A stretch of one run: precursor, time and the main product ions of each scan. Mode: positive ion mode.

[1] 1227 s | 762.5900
- +++ (over 50%): 184.0347
- ++ (15 to 50%): 185.0372
- + (up to 15%): 186.1365

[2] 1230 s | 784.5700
- +++ (over 50%): 146.9817 / 601.5068 / 600.5036 / 725.4998
- ++ (15 to 50%): 724.4964 / 784.5737 / 579.5256 / 578.5221
- + (up to 15%): 599.5004 / 147.9851 / 577.5184 / 148.9859 / 723.4918 / 468.2573 / 184.0728

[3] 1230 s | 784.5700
- +++ (over 50%): 724.5331 / 725.4229
- ++ (15 to 50%): 600.4911
- + (up to 15%): 723.7433 / 601.4734 / 599.5113

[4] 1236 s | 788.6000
- +++ (over 50%): 184.0294
- ++ (15 to 50%): 185.0171
- + (up to 15%): 729.5798 / 186.0275

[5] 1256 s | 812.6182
- +++ (over 50%): 183.9431 / 522.2523 / 780.4526
- ++ (15 to 50%): 523.2408 / 752.4450 / 779.5187 / 631.5336
- + (up to 15%): 524.2524 / 504.2755 / 184.9113 / 649.5623 / 753.4451 / 632.5704 / 751.4521 / 496.3148 / 505.2919 / 650.5345 / 628.5128 / 793.5183

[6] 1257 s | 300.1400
- +++ (over 50%): 283.2281 / 282.2579
- ++ (15 to 50%): 241.1300 / 88.1099 / 240.2544 / 270.9194 / 152.0857 / 259.0555 / 221.2449
- + (up to 15%): 182.0723 / 168.1597 / 200.0749 / 265.0876 / 213.9987 / 170.0830 / 215.9615 / 178.9575 / 258.0775 / 239.2145 / 232.2755 / 198.9000 / 135.1635 / 99.0294 / 212.2007 / 139.0275 / 263.1152 / 137.0517 / 162.9050

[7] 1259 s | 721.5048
- +++ (over 50%): 721.5139 / 661.4366 / 703.5801
- ++ (15 to 50%): 662.5182 / 704.5160 / 184.0720 / 663.5325 / 597.6709
- + (up to 15%): 658.4755 / 596.6779 / 346.2606 / 659.5715 / 580.3837 / 283.2446 / 591.4666 / 705.1746 / 685.5601 / 617.7241 / 538.6888 / 459.5119 / 492.3621 / 547.3631 / 531.3035 / 633.2794 / 665.3414 / 689.7101 / 157.1729 / 590.7572

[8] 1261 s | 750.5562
- +++ (over 50%): 750.5608
- ++ (15 to 50%): 663.5117 / 626.5732
- + (up to 15%): 625.5547 / 496.3505 / 609.5046 / 732.4892 / 607.3019 / 692.3492 / 425.3070 / 690.9695 / 733.6967 / 690.0784 / 620.2945 / 606.5081 / 570.6097 / 447.1983 / 603.6576 / 571.4562 / 660.3680 / 703.2983 / 387.2762 / 467.3943 / 184.1915 / 465.2117 / 671.5656 / 588.8555 / 312.2986

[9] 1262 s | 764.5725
- +++ (over 50%): 746.6239 / 747.5475 / 623.5734 / 745.6064 / 479.2036
- ++ (15 to 50%): 343.2365 / 183.9775 / 704.3691 / 729.6774 / 480.2290 / 706.0576 / 728.7238 / 459.2831 / 718.2520 / 735.2236 / 663.5277 / 637.0853 / 497.1863
- + (up to 15%): 602.1743 / 683.2601 / 505.4576 / 185.0015 / 703.2841 / 723.5495 / 186.1227 / 551.5300 / 659.3843 / 478.3460

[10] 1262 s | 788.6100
- +++ (over 50%): 183.9323
- ++ (15 to 50%): 184.9386
- + (up to 15%): 185.9599 / 770.5325 / 771.5573 / 728.4860 / 647.4550

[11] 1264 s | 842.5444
- +++ (over 50%): 810.4663 / 526.2318
- ++ (15 to 50%): 385.2437 / 701.5104
- + (up to 15%): 809.6036 / 700.8705 / 525.0074

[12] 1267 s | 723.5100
- +++ (over 50%): 664.4370 / 599.4692 / 705.3353 / 663.3375
- ++ (15 to 50%): 687.4482 / 706.4412
- + (up to 15%): 577.5131 / 688.5723 / 714.8282 / 665.5455 / 634.9250 / 211.0350 / 628.7261 / 638.1970 / 681.0916 / 485.1683 / 569.2765 / 393.1935 / 256.1936 / 649.5817 / 609.5328 / 591.3788 / 371.3695 / 659.6894 / 661.8636 / 608.4652 / 419.3620 / 540.3934

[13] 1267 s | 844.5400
- +++ (over 50%): 812.4365
- ++ (15 to 50%): 526.1923 / 385.2176
- + (up to 15%): 703.5349 / 811.6820 / 527.1689 / 844.5506 / 528.2324 / 386.1935 / 530.2931 / 387.2269 / 702.8703 / 794.3962 / 686.4324 / 826.6105

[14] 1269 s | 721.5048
- +++ (over 50%): 184.1420 / 703.4304 / 663.6052
- ++ (15 to 50%): 661.5048 / 637.3724 / 473.4318 / 659.0180 / 704.6178 / 647.5038 / 685.6180 / 695.1769 / 702.2672 / 575.6194 / 585.4542 / 636.4518 / 283.2564 / 589.6242 / 186.1932 / 353.2960
- + (up to 15%): 633.6140 / 369.3277 / 597.6463 / 471.4980 / 691.4264 / 269.2343 / 185.1128 / 401.2462 / 632.6896

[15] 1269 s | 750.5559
- +++ (over 50%): 184.0731
- ++ (15 to 50%): 185.0763
- + (up to 15%): 495.2522 / 439.1884 / 421.8459 / 315.8473 / 227.8706 / 298.1474 / 429.4091 / 267.9294 / 486.2244 / 105.9397

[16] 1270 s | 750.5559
- +++ (over 50%): 184.0528 / 663.5053
- ++ (15 to 50%): 732.6786 / 690.7576 / 185.1054
- + (up to 15%): 626.6266 / 718.5417 / 697.5485 / 507.3823 / 572.6138 / 496.2991 / 577.3222 / 363.3687 / 607.4197 / 342.0040 / 418.3578 / 731.5287 / 601.6223 / 609.5740 / 466.5150 / 616.5465 / 665.0227 / 387.4240 / 480.2958 / 566.3798 / 725.6060 / 716.6350 / 691.6322

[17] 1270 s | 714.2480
- +++ (over 50%): 236.9781
- ++ (15 to 50%): 311.0092
- + (up to 15%): 371.0233 / 354.9941 / 385.0107 / 459.0056 / 445.0100 / 206.9728 / 222.9730 / 533.0073 / 606.9940 / 429.0541

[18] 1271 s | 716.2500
- +++ (over 50%): 237.0792
- ++ (15 to 50%): 239.0755 / 238.0795
- + (up to 15%): 311.0977 / 221.0839 / 313.0949

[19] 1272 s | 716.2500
- +++ (over 50%): 237.0171
- ++ (15 to 50%): 238.9855 / 238.0089
- + (up to 15%): 310.9950 / 313.0453 / 373.0812 / 371.0881 / 387.0154 / 312.1258 / 461.0706 / 357.0829 / 535.0484 / 206.9199 / 447.0117 / 698.5947 / 385.0245 / 372.0378 / 223.0335 / 697.4973 / 355.1226 / 431.0173 / 609.1914 / 445.1695

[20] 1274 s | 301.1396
- +++ (over 50%): 283.2917
- ++ (15 to 50%): 241.8310 / 213.2169 / 241.0453 / 273.3126
- + (up to 15%): 170.9584 / 284.2649 / 123.1022

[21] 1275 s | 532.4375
- +++ (over 50%): 515.3517
- ++ (15 to 50%): 514.4407
- + (up to 15%): 532.4312 / 346.2296 / 345.2404 / 472.1106 / 473.1648 / 497.2819 / 274.1970 / 496.5256 / 273.3015

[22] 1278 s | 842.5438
- +++ (over 50%): 810.4626 / 526.2253
- ++ (15 to 50%): 783.4793 / 385.2365 / 701.5156
- + (up to 15%): 809.4839 / 462.3825 / 824.6277 / 792.4589

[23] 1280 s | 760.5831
- +++ (over 50%): 183.9521
- + (up to 15%): 742.5436 / 701.4696 / 636.4279 / 743.5032 / 700.6567 / 741.6592

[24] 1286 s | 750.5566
- +++ (over 50%): 663.4794 / 184.0410 / 732.5447
- ++ (15 to 50%): 691.5118 / 715.3678 / 689.8604 / 186.0381 / 185.0493 / 625.5289 / 690.5651 / 733.6569 / 687.5630 / 626.5739 / 731.7643 / 665.1953
- + (up to 15%): 741.6240 / 692.4673 / 688.8198 / 662.8090 / 652.9172 / 465.0820 / 677.6057 / 576.2966 / 718.7245 / 607.3060 / 669.3025 / 664.2906 / 684.4078

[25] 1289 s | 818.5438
- +++ (over 50%): 786.3763 / 502.1580
- ++ (15 to 50%): 361.1550 / 677.4081
- + (up to 15%): 759.4398 / 818.5510 / 775.4947 / 758.4725 / 800.6459 / 768.3836 / 785.0527 / 464.3212

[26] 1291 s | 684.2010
- +++ (over 50%): 341.0176 / 359.0285 / 355.0700
- ++ (15 to 50%): 221.0844 / 429.0884 / 149.0448 / 225.0429 / 281.0512 / 285.0097 / 400.9844
- + (up to 15%): 239.0951 / 299.0616 / 207.0324 / 266.9989 / 147.0656 / 475.0031 / 223.0637 / 418.9953 / 295.1030 / 415.0366 / 167.0556 / 489.0556 / 324.9866

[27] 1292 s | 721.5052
- +++ (over 50%): 183.9655
- ++ (15 to 50%): 705.4223 / 663.5037 / 704.5215 / 185.0546
- + (up to 15%): 662.4259 / 661.5150 / 664.4227 / 637.2168 / 186.0197 / 695.4885 / 648.3639 / 703.4651 / 479.1111 / 646.4529 / 483.3932 / 579.0875 / 227.0796 / 677.7905 / 687.7573 / 627.7692 / 686.3956

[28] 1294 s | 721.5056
- +++ (over 50%): 183.9650
- ++ (15 to 50%): 703.5945
- + (up to 15%): 661.3718 / 185.1150 / 702.5317 / 694.7064 / 333.2520 / 637.0864 / 685.3903 / 704.6021 / 591.3142 / 585.8560 / 627.7607 / 239.1305 / 662.7421

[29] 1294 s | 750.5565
- +++ (over 50%): 184.0731
- ++ (15 to 50%): 185.0767 / 186.0779
- + (up to 15%): 187.0802 / 607.3862 / 149.8923 / 495.2635 / 296.1937 / 350.8342 / 118.9190 / 579.5054 / 108.0401 / 126.0772 / 338.2550 / 338.7878 / 136.1325 / 405.4716

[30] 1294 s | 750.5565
- +++ (over 50%): 732.3066 / 183.9281 / 663.3793 / 185.9791 / 733.2512
- ++ (15 to 50%): 690.0767 / 185.1180 / 665.4151 / 692.4019 / 715.5403 / 620.5986 / 687.3129 / 664.5442 / 716.3599 / 691.3823 / 589.7297 / 607.1414 / 539.2780
- + (up to 15%): 282.7393 / 669.4848 / 626.6089 / 662.3747 / 652.5909 / 628.6641 / 187.1464 / 438.2534 / 504.4528 / 655.6031

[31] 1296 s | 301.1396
- +++ (over 50%): 240.2819
- ++ (15 to 50%): 245.0346 / 283.1535 / 241.0209 / 260.0804
- + (up to 15%): 255.2438 / 259.1768 / 284.3053 / 196.2430 / 137.0690 / 231.1293 / 185.1997 / 122.9433 / 256.2611 / 227.2226 / 153.8802 / 213.1824 / 243.2474 / 189.0877 / 196.9184 / 273.1160 / 129.0769

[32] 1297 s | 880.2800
- +++ (over 50%): 831.1993
- ++ (15 to 50%): 830.5396
- + (up to 15%): 237.0549 / 609.1236 / 238.1333 / 239.0441 / 795.5287 / 311.0782

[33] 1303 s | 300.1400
- +++ (over 50%): 283.2437
- ++ (15 to 50%): 240.0198 / 282.2225 / 241.0682 / 276.9667 / 264.1516
- + (up to 15%): 128.0053 / 224.9955 / 181.0048 / 111.1249 / 231.1498 / 83.9381 / 107.9545 / 241.9487 / 211.8257 / 218.1362 / 222.2024 / 257.2146 / 254.2568 / 224.2852 / 99.1235 / 136.9547 / 205.2182

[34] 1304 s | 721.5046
- +++ (over 50%): 184.0730
- + (up to 15%): 185.0751 / 549.3206 / 605.3694 / 577.9810 / 267.9353 / 388.9864 / 160.0163 / 438.8949 / 414.8364 / 455.3531 / 132.0778 / 190.1479 / 198.8240 / 137.9901

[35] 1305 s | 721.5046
- +++ (over 50%): 703.5822 / 661.3605 / 184.0525
- ++ (15 to 50%): 704.4986 / 694.5578 / 702.7448 / 685.5421 / 591.3848 / 675.3950 / 636.4249 / 711.7032 / 691.1173 / 706.2192 / 647.2874 / 662.3686 / 686.9788 / 539.3703 / 547.3206 / 605.2880
- + (up to 15%): 353.1773 / 491.5967 / 643.6212 / 663.3464 / 343.1274 / 531.4667 / 465.3518 / 441.8859 / 687.6450

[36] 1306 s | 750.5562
- +++ (over 50%): 732.3809 / 707.5465 / 663.4327
- ++ (15 to 50%): 184.0220 / 733.4424 / 689.8923 / 687.5125 / 665.2720 / 692.6379 / 690.6656 / 609.5135 / 185.0415 / 570.6108
- + (up to 15%): 412.2596 / 713.9809 / 662.7548 / 666.1015 / 706.0082 / 516.2158 / 672.7505 / 630.5187 / 704.3857 / 676.3909 / 405.2243 / 715.6509 / 714.8672 / 652.6446 / 719.9767

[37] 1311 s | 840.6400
- +++ (over 50%): 183.9834
- ++ (15 to 50%): 184.9634 / 822.6534
- + (up to 15%): 793.4294 / 763.4457 / 186.0603 / 699.5370 / 780.4887 / 797.5748 / 821.9874 / 782.5429 / 524.2545 / 227.1847 / 823.5602 / 804.6924 / 481.2867 / 717.4584 / 755.4869 / 781.5129 / 802.4932 / 796.7155 / 777.3206 / 756.3875 / 808.4879

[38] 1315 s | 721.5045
- +++ (over 50%): 184.0728
- + (up to 15%): 185.0759 / 448.6630 / 549.3080 / 293.1363 / 348.8752 / 369.2854 / 430.9454 / 553.8456 / 342.8498 / 707.5631 / 258.2090 / 679.4285 / 632.2619 / 108.9455

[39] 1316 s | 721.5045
- +++ (over 50%): 661.4105 / 703.6125
- ++ (15 to 50%): 704.6401 / 702.5818 / 184.0282 / 685.7090 / 591.4274 / 694.6655 / 663.4727 / 465.3268 / 662.4950 / 551.2702
- + (up to 15%): 606.7584 / 636.6008 / 545.3502 / 647.3962 / 605.5024 / 684.5914 / 676.7233 / 645.0307 / 691.4725 / 359.1510 / 675.6748 / 658.3951 / 531.4185 / 478.4478 / 559.3779 / 479.2762

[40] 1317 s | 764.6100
- +++ (over 50%): 184.0111
- ++ (15 to 50%): 184.9979
- + (up to 15%): 186.0017 / 746.5101

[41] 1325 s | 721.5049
- +++ (over 50%): 184.0730
- + (up to 15%): 190.1801 / 465.4178 / 124.8353 / 462.6671 / 146.8687 / 129.9900 / 459.9390 / 145.1220

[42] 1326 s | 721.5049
- +++ (over 50%): 703.5359 / 184.0305 / 661.5771 / 598.5318
- ++ (15 to 50%): 704.6249 / 702.6341 / 685.5693 / 660.9190 / 659.3986 / 465.2872 / 443.2941 / 694.5997 / 633.5073 / 665.4172 / 712.2570
- + (up to 15%): 673.5474 / 675.5912 / 605.5187 / 684.5142 / 710.6169 / 590.5473 / 441.3353 / 437.3033 / 457.1963 / 607.2809 / 663.4644 / 674.7761 / 509.4691

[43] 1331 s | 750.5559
- +++ (over 50%): 625.5715 / 626.5748
- ++ (15 to 50%): 146.9817
- + (up to 15%): 624.5681 / 247.1459 / 605.4222 / 643.8478 / 360.8649 / 274.3386 / 285.1052 / 423.4799 / 183.8451 / 163.8175 / 194.0408 / 377.4636 / 162.9530 / 250.9128 / 698.7682

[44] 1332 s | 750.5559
- +++ (over 50%): 625.5676
- ++ (15 to 50%): 626.5731
- + (up to 15%): 663.3529 / 732.7372 / 624.5836 / 733.6821 / 687.5274 / 426.4479 / 690.5959 / 731.7681 / 665.6073 / 609.3941 / 715.5605 / 620.4012 / 714.5353 / 606.6947

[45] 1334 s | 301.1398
- +++ (over 50%): 240.2011
- ++ (15 to 50%): 283.2006 / 245.1089 / 227.2828 / 241.1607
- + (up to 15%): 177.0981 / 258.1924 / 260.2352 / 159.1095 / 213.0511 / 259.1342 / 292.2858 / 101.0806 / 284.2303 / 217.2746 / 272.9294 / 93.1310 / 281.9085 / 183.0429 / 188.8300 / 113.1239 / 269.0916

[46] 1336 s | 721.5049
- +++ (over 50%): 184.0728
- ++ (15 to 50%): 277.0705 / 580.5485 / 425.3076 / 521.1355 / 468.0074 / 509.3667 / 383.7761 / 701.9738 / 94.9533 / 524.0139 / 254.8668 / 115.8689 / 205.8748

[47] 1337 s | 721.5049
- +++ (over 50%): 703.5331 / 661.3007 / 580.6302
- ++ (15 to 50%): 704.5356 / 685.3837 / 425.3403 / 694.6293 / 702.5060 / 643.7019 / 663.5860
- + (up to 15%): 665.3838 / 184.0741 / 647.2503 / 591.4039 / 636.4562 / 691.4935 / 662.4681 / 639.5065 / 677.5288 / 667.3531 / 689.1077 / 579.5225 / 588.5520 / 477.3106 / 572.9034 / 549.1193 / 686.7181 / 640.4940

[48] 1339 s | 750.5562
- +++ (over 50%): 625.5715 / 626.5760
- ++ (15 to 50%): 146.9820
- + (up to 15%): 669.4841 / 315.8769 / 350.0400 / 680.3243 / 197.7730 / 176.0446 / 297.0815 / 178.1417 / 119.9707 / 350.0074 / 334.9597

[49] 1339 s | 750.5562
- +++ (over 50%): 625.6039
- ++ (15 to 50%): 626.6538 / 750.5452 / 732.7302
- + (up to 15%): 663.4899 / 733.4561 / 624.6337 / 690.6261 / 609.3767 / 665.0455 / 732.0810 / 687.5306 / 607.6232 / 715.7066 / 689.7379 / 720.5167 / 692.5035 / 665.7693 / 662.6337 / 714.6210 / 723.6830 / 674.5026 / 184.0033 / 522.2808 / 672.6296 / 614.5818 / 358.8966 / 642.4369

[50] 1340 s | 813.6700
- +++ (over 50%): 184.0732
- ++ (15 to 50%): 185.0768
- + (up to 15%): 186.0775 / 124.9997

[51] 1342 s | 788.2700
- +++ (over 50%): 237.0099
- ++ (15 to 50%): 183.9769
- + (up to 15%): 311.0307 / 371.0604 / 206.9783 / 355.0833 / 385.0456 / 445.0279 / 459.0646 / 533.1017 / 769.6058 / 607.0897 / 223.0217 / 429.0852 / 184.9927 / 681.1540 / 770.6208 / 518.9388

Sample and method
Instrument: LTQ Velos ETD
Run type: pooled QC
Method: LC-MS/MS lipidomics, positive mode
Title: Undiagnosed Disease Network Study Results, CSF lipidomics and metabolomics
